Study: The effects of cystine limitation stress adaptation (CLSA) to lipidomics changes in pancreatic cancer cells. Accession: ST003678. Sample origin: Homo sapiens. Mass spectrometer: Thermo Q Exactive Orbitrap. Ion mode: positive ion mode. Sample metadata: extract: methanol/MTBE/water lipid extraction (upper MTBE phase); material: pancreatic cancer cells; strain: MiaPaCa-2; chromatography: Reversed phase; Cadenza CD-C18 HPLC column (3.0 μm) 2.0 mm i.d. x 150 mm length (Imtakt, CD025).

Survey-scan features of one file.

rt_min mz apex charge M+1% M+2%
2.29 476.2858 5.5e5 - - -
2.29 374.3267 5.1e5 - - -
2.29 171.1381 4.6e5 - - -
2.29 264.1442 3.8e5 - - -
2.29 173.2095 3.5e5 - - -
2.29 209.2013 3.3e5 - - -
2.35 313.3212 5.3e6 - - -
2.35 274.2740 4.3e6 - - -
2.35 488.3139 4.0e6 - - -
2.35 493.3751 3.6e6 - - -
2.35 421.2906 3.2e6 - - -
2.35 387.1929 2.6e6 - - -
2.35 291.0897 2.1e6 - - -
2.35 358.2953 2.1e6 1 22 -
2.35 310.2013 2.0e6 - - -
2.35 386.3265 1.9e6 1 33 -
2.35 400.2695 1.7e6 - - -
2.35 448.2908 1.7e6 - - -
2.35 286.2378 1.6e6 - - -
2.35 432.2959 1.6e6 - - -
2.35 438.2710 1.4e6 - - -
2.35 418.3168 1.3e6 1 35 -
2.35 231.1592 1.1e6 - - -
2.35 536.3432 8.1e5 - - -
2.35 370.3316 7.8e5 - - -
2.35 420.3321 7.6e5 - - -
2.35 277.1796 7.1e5 - - -
2.35 245.1749 6.8e5 - - -
2.35 380.2794 4.5e5 - - -
2.35 454.2650 4.1e5 - - -
2.35 361.2418 3.5e5 - - -
2.40 400.3423 3.8e6 - - -
2.40 356.3160 3.2e6 - - -
2.40 314.2690 2.3e6 - - -
2.40 328.2847 1.4e6 - - -
2.40 384.3109 8.6e5 - - -
2.40 392.2533 8.3e5 - - -
2.40 398.3267 7.0e5 - - -
2.40 463.3096 6.5e5 - - -
2.40 436.2907 6.1e5 - - -
2.40 412.3421 4.9e5 - - -
2.40 350.1810 4.3e5 - - -
2.46 288.2897 2.4e6 - - -
2.46 299.2217 2.2e6 - - -
2.46 300.2534 2.1e6 - - -
2.50 230.2479 5.6e6 1 14 -
2.50 153.1275 5.4e6 - - -
2.50 352.2609 3.6e6 - - -
2.50 214.2530 3.0e6 - - -
2.50 288.2535 2.7e6 - - -
2.50 332.2795 2.5e6 - - -
2.50 452.3218 2.4e6 - - -
2.50 201.1486 1.9e6 - - -
2.50 328.3211 1.8e6 - - -
2.50 226.2165 1.4e6 - - -
2.50 420.2227 4.8e5 - - -
2.50 338.1810 4.2e5 - - -
2.53 151.1481 1.9e6 - - -
2.53 250.2166 1.4e6 - - -
2.53 370.2952 1.4e6 - - -
2.53 426.3578 7.1e5 - - -
2.53 243.1956 6.3e5 - - -
2.58 304.3180 5.9e6 - - -
2.58 304.1336 2.1e6 - - -
2.58 304.2765 2.0e6 - - -
2.58 325.2376 1.7e6 - - -
2.61 304.2854 6.0e6 - - -
2.61 163.0754 4.8e6 - - -
2.61 304.4705 2.8e6 - - -
2.61 478.3016 1.1e6 - - -
2.61 404.3010 9.9e5 - - -
2.61 306.1547 5.8e5 - - -
2.61 348.3258 5.6e5 - - -
2.61 466.2651 5.6e5 - - -
2.61 435.2780 4.2e5 - - -
2.65 343.1539 5.6e6 1 29 -
2.65 402.2276 4.2e6 1 34 -
2.65 358.2223 1.1e6 - - -
2.65 304.2493 7.8e5 - - -
2.68 270.1489 4.8e6 1 22 -
2.68 840.5682 3.3e6 1 43 -
2.68 430.2591 2.6e6 - - -
2.68 451.3142 2.5e6 - - -
2.68 376.2331 2.4e6 - - -
2.68 343.2481 1.8e6 - - -
2.68 371.2694 1.8e6 - - -
2.68 884.5942 1.4e6 1 50 -
2.68 244.2635 1.0e6 - - -
2.68 495.3399 1.0e6 - - -
2.68 336.2384 7.4e5 - - -
2.68 402.3216 7.1e5 - - -
2.68 506.3326 6.8e5 - - -
2.68 323.1895 6.7e5 - - -
2.68 449.2940 6.5e5 - - -
2.68 462.2702 4.0e5 - - -
2.72 372.2171 5.0e6 - - -
2.72 400.2485 4.4e6 - - -
2.72 386.2328 4.2e6 1 30 12
2.72 330.1701 3.8e6 1 18 -
2.72 418.2802 3.6e6 - - -
2.72 406.2801 2.6e6 1 34 -
2.72 358.2013 2.5e6 1 23 -
2.72 404.2645 2.4e6 - - -
2.72 429.3013 2.2e6 - - -
2.72 362.3267 1.7e6 - - -
2.72 278.2328 1.6e6 - - -
2.72 320.2797 1.6e6 - - -
2.72 372.2745 1.5e6 - - -
2.72 259.1905 1.5e6 - - -
2.72 350.2538 1.4e6 - - -
2.72 392.2646 1.4e6 - - -
2.72 306.2638 1.2e6 - - -
2.72 430.3529 1.1e6 - - -
2.72 444.3685 1.1e6 - - -
2.72 232.1909 1.1e6 - - -
2.72 520.3482 9.7e5 - - -
2.72 473.8289 9.4e5 - - -
2.72 329.2225 9.1e5 - - -
2.72 276.2170 9.1e5 - - -
2.72 436.2908 8.1e5 - - -
2.72 402.2485 7.9e5 - - -
2.72 308.2066 7.8e5 - - -
2.72 536.3434 6.6e5 - - -
2.72 408.2957 6.6e5 - - -
2.72 155.1067 6.5e5 - - -
2.72 504.3529 5.7e5 - - -
2.72 314.2326 5.2e5 - - -
2.72 403.2887 4.3e5 - - -
2.72 488.3223 4.3e5 - - -
2.76 462.3062 2.5e6 - - -
2.76 388.2694 1.9e6 - - -
2.76 334.2951 1.0e6 - - -
2.76 428.3739 1.0e6 - - -
2.76 335.1895 7.7e5 - - -
2.76 372.3477 7.3e5 - - -
2.76 414.3579 7.1e5 - - -
2.76 798.5486 7.1e5 - - -
2.76 494.2963 6.8e5 - - -
2.76 464.2859 6.6e5 - - -
2.76 364.2695 6.4e5 - - -
2.76 344.2068 6.3e5 - - -
2.76 376.1969 4.5e5 - - -
2.76 308.1706 3.9e5 - - -
2.76 410.2388 3.6e5 - - -
2.80 420.2961 1.1e6 - - -
2.80 418.2438 6.8e5 - - -
2.80 390.2124 5.1e5 - - -
2.80 346.1864 4.0e5 - - -
2.84 368.2925 4.6e6 - - -
2.84 354.2767 2.6e6 - - -
2.84 298.3469 1.4e6 - - -
2.84 327.2528 5.7e5 - - -
2.89 399.2508 4.6e6 - - -
2.89 288.2534 2.7e6 - - -
2.89 500.3716 2.2e6 - - -
2.89 271.2268 2.2e6 - - -
2.93 296.1857 5.5e6 - - -
2.93 191.0704 5.5e6 - - -
2.93 344.2795 3.3e6 - - -
2.93 595.2669 3.0e6 - - -
2.93 153.1387 2.2e6 - - -
2.93 318.3157 1.8e6 - - -
2.93 337.2123 1.8e6 - - -
2.93 510.2911 6.8e5 - - -
2.93 223.0965 6.6e5 - - -
2.98 279.1432 5.2e6 - - -
2.98 265.1435 4.6e6 - - -
2.98 190.0501 4.1e6 - - -
2.98 279.3064 2.6e6 - - -
2.98 167.0340 2.2e6 - - -
2.98 537.3404 2.1e6 - - -
2.98 553.3141 2.0e6 - - -
2.98 280.1544 1.2e6 - - -
3.00 449.2874 5.4e6 1 21 -
3.00 493.3144 3.6e6 - - -
3.07 405.2608 3.0e6 - - -
3.07 300.2534 1.0e6 - - -
3.07 530.4057 8.6e5 - - -
3.12 484.4000 5.8e6 1 26 -
3.12 528.4266 3.3e6 - - -
3.12 442.3529 3.3e6 - - -
3.12 372.3109 3.1e6 - - -
3.12 486.3790 2.5e6 - - -
3.12 470.3843 2.2e6 1 32 -
3.12 428.3372 2.2e6 - - -
3.12 472.3637 2.1e6 - - -
3.12 316.2483 2.1e6 - - -
3.12 500.3949 2.0e6 - - -
3.12 514.4108 1.4e6 - - -
3.12 383.2792 1.1e6 - - -
3.12 400.3420 1.0e6 - - -
3.12 421.2354 9.0e5 - - -
3.12 316.3211 8.0e5 - - -
3.15 440.3735 3.9e6 - - -
3.15 456.3685 2.1e6 - - -
3.15 384.3109 1.6e6 - - -
3.15 412.3422 1.6e6 - - -
3.15 428.3739 1.0e6 - - -
3.15 358.2955 7.8e5 - - -
3.15 330.3004 6.9e5 - - -
3.15 354.3002 6.1e5 - - -
3.15 390.3215 4.7e5 - - -
3.15 165.0911 3.5e5 - - -
3.20 398.3267 5.4e6 1 27 -
3.20 312.2533 1.9e6 - - -
3.20 426.3580 1.8e6 - - -
3.20 372.3475 8.9e5 - - -
3.20 412.2696 8.2e5 - - -
3.20 440.3585 6.7e5 - - -
3.20 290.2328 5.7e5 - - -
3.20 370.3317 5.2e5 - - -
3.20 186.1127 5.1e5 - - -
3.20 389.2727 4.2e5 - - -
3.20 340.2846 4.1e5 - - -
3.20 234.1701 3.6e5 - - -
3.24 242.2843 3.8e6 1 22 -
3.24 468.3087 2.4e6 1 36 -
3.24 284.2949 2.1e6 - - -
3.24 352.3057 1.6e6 - - -
3.24 568.3400 1.2e6 - - -
3.24 396.3327 1.1e6 - - -
3.24 325.2373 8.5e5 - - -
3.24 384.3473 5.5e5 - - -
3.24 187.0967 5.3e5 - - -
3.24 317.2519 4.9e5 - - -
3.24 508.2760 4.2e5 - - -
3.24 194.1177 4.2e5 - - -
3.24 450.2336 4.2e5 - - -
3.24 466.3017 4.1e5 - - -
3.24 341.3159 3.8e5 - - -
3.24 264.1442 3.8e5 - - -
3.24 360.3109 3.7e5 - - -
3.24 328.2845 3.7e5 - - -
3.24 158.1541 3.4e5 - - -
3.24 272.2585 3.4e5 - - -
3.29 300.9925 1.1e6 - - -
3.29 450.2701 9.3e5 - - -
3.29 376.1968 7.5e5 - - -
3.32 526.2934 5.6e6 1 32 -
3.32 332.3105 2.2e6 - - -
3.32 332.3477 2.0e6 - - -
3.32 520.3480 1.1e6 - - -
3.32 307.1946 7.6e5 - - -
3.32 152.0707 7.0e5 - - -
3.32 306.2277 6.3e5 - - -
3.32 286.2740 3.3e5 - - -
3.32 231.1228 3.3e5 - - -
3.37 315.1743 4.7e6 - - -
3.37 494.3238 3.2e6 1 20 -
3.37 544.3402 2.9e6 - - -
3.37 308.2797 2.1e6 - - -
3.37 264.2535 1.8e6 - - -
3.37 247.2268 1.4e6 - - -
3.37 452.3135 1.0e6 - - -
3.37 348.3474 8.4e5 - - -
3.37 414.3579 8.2e5 - - -
3.37 383.3268 8.1e5 - - -
3.37 342.3003 7.4e5 - - -
3.37 258.2793 6.2e5 - - -
3.37 524.3067 3.8e5 - - -
3.37 400.2332 3.3e5 - - -
3.40 416.2944 2.8e6 1 38 -
3.40 316.1769 1.8e6 - - -
3.40 283.2269 1.3e6 - - -
3.40 394.2587 9.7e5 - - -
3.40 444.3685 8.9e5 - - -
3.40 329.0053 8.1e5 - - -
3.44 332.3147 2.6e6 - - -
3.44 332.5273 1.1e6 - - -
3.44 344.2069 9.0e5 - - -
3.44 634.4529 6.2e5 - - -
3.44 570.4212 5.4e5 - - -
3.44 332.2799 5.0e5 - - -
3.47 545.3435 9.6e5 - - -
3.47 343.2480 8.3e5 - - -
3.47 526.3952 7.2e5 - - -
3.47 592.3702 6.2e5 - - -
3.47 419.3160 5.9e5 - - -
3.50 258.2429 8.4e5 - - -
3.50 478.3529 7.9e5 - - -
3.50 488.3587 3.6e5 - - -
3.53 430.3893 1.3e6 - - -
3.53 424.3425 1.1e6 - - -
3.53 388.3058 8.1e5 - - -
3.53 433.3432 7.8e5 - - -
3.53 524.2747 7.1e5 - - -
3.53 243.1955 5.8e5 - - -
3.53 590.4264 5.5e5 - - -
3.53 482.3692 5.3e5 - - -
3.53 328.3213 5.0e5 - - -
3.53 180.1384 4.6e5 - - -
3.53 197.1174 3.7e5 - - -
3.58 144.1748 4.8e6 - - -
3.58 346.2953 2.0e6 1 20 -
3.58 388.3423 1.2e6 1 33 -
3.58 329.2687 6.8e5 - - -
3.58 546.4007 6.5e5 - - -
3.58 365.2366 5.9e5 - - -
3.58 356.3160 5.8e5 - - -
3.58 402.3581 5.8e5 - - -
3.58 227.2006 5.7e5 - - -
3.58 454.2648 4.3e5 - - -
3.58 258.1337 3.5e5 - - -
3.63 409.3427 1.2e6 1 33 -
3.63 304.2484 1.2e6 - - -
3.63 570.3558 9.3e5 1 26 -
3.63 458.3481 8.4e5 - - -
3.63 502.3744 8.3e5 - - -
3.63 374.3268 7.2e5 - - -
3.63 416.3736 6.4e5 - - -
3.63 569.5004 5.7e5 - - -
3.63 181.1224 5.7e5 - - -
3.63 433.2992 5.4e5 - - -
3.63 521.3449 5.2e5 - - -
3.63 318.2639 4.8e5 - - -
3.63 394.3167 4.7e5 - - -
3.63 220.1181 3.6e5 - - -
3.63 269.1383 3.5e5 - - -
3.63 461.3307 3.5e5 - - -
3.63 340.2484 3.5e5 - - -
3.63 360.3109 3.4e5 - - -
3.63 560.3796 3.3e5 - - -
3.67 528.3090 2.8e6 1 37 -
3.67 326.3783 1.2e6 - - -
3.67 256.2635 7.6e5 - - -
3.67 403.2889 7.5e5 - - -
3.67 388.2332 7.2e5 - - -
3.67 432.3235 6.1e5 - - -
3.67 566.3535 4.0e5 - - -
3.67 488.2858 3.8e5 - - -
3.72 288.1743 1.9e6 1 23 -
3.72 414.3218 9.6e5 - - -
3.72 216.1960 4.5e5 - - -
3.72 566.3172 3.5e5 - - -
3.76 299.2583 1.2e6 - - -
3.79 370.2953 1.7e6 1 23 -
3.79 454.3892 5.3e5 - - -
3.79 141.1387 3.7e5 - - -
3.79 409.2266 3.6e5 - - -
3.79 201.1123 3.3e5 - - -
3.83 144.1748 4.5e6 - - -
3.83 326.2690 1.7e6 1 24 -
3.83 316.2848 1.5e6 1 17 -
3.83 400.3787 1.0e6 - - -
3.83 358.3317 8.1e5 - - -
3.83 412.3423 8.1e5 - - -
3.83 386.2902 7.3e5 - - -
3.83 344.3159 6.4e5 - - -
3.83 448.3273 6.3e5 - - -
3.83 518.3329 6.0e5 - - -
3.83 361.2416 5.6e5 - - -
3.83 421.2992 4.8e5 - - -
3.83 234.1702 3.4e5 - - -
3.87 300.2898 5.4e6 1 22 -
3.87 281.2952 3.1e6 1 25 -
3.87 158.1905 3.0e6 - - -
3.87 492.3680 1.0e6 - - -
3.87 302.2691 1.0e6 - - -
3.87 464.3377 9.9e5 - - -
3.87 386.3630 9.0e5 - - -
3.87 282.2793 8.1e5 - - -
3.87 482.3245 5.2e5 - - -
3.87 354.3003 4.2e5 - - -
3.87 450.3580 3.7e5 - - -
3.87 442.3891 3.7e5 - - -
3.92 506.3847 2.3e6 1 32 -
3.92 410.3630 1.5e6 - - -
3.92 478.3528 9.9e5 - - -
3.92 368.3161 7.6e5 - - -
3.92 396.3475 7.3e5 - - -
3.92 382.3316 6.2e5 - - -
3.92 349.2416 5.0e5 - - -
3.92 285.2425 4.2e5 - - -
3.92 508.3996 4.1e5 - - -
3.92 378.3003 3.8e5 - - -
3.92 229.1073 3.5e5 - - -
3.92 292.2119 3.5e5 - - -
3.96 444.3687 1.1e6 - - -
3.96 314.2690 6.1e5 - - -
3.96 370.2589 5.5e5 - - -
3.96 272.2585 4.2e5 - - -
3.96 178.1592 3.8e5 - - -
3.96 168.1748 3.4e5 - - -
3.99 466.3295 3.3e6 1 29 -
3.99 402.3216 2.6e6 1 26 -
3.99 422.2903 2.2e6 1 28 -
3.99 486.4157 1.5e6 1 29 -
3.99 228.2324 1.1e6 - - -
3.99 472.4000 8.2e5 - - -
3.99 465.3441 7.5e5 - - -
3.99 279.2796 5.5e5 - - -
3.99 346.3470 5.4e5 - - -
3.99 310.2458 5.2e5 - - -
3.99 424.3059 4.2e5 - - -
3.99 456.4049 4.0e5 - - -
3.99 351.2572 3.8e5 - - -
4.03 458.3841 6.7e5 - - -
4.03 508.3399 6.3e5 - - -
4.03 480.3173 5.9e5 - - -
4.03 278.2693 4.3e5 - - -
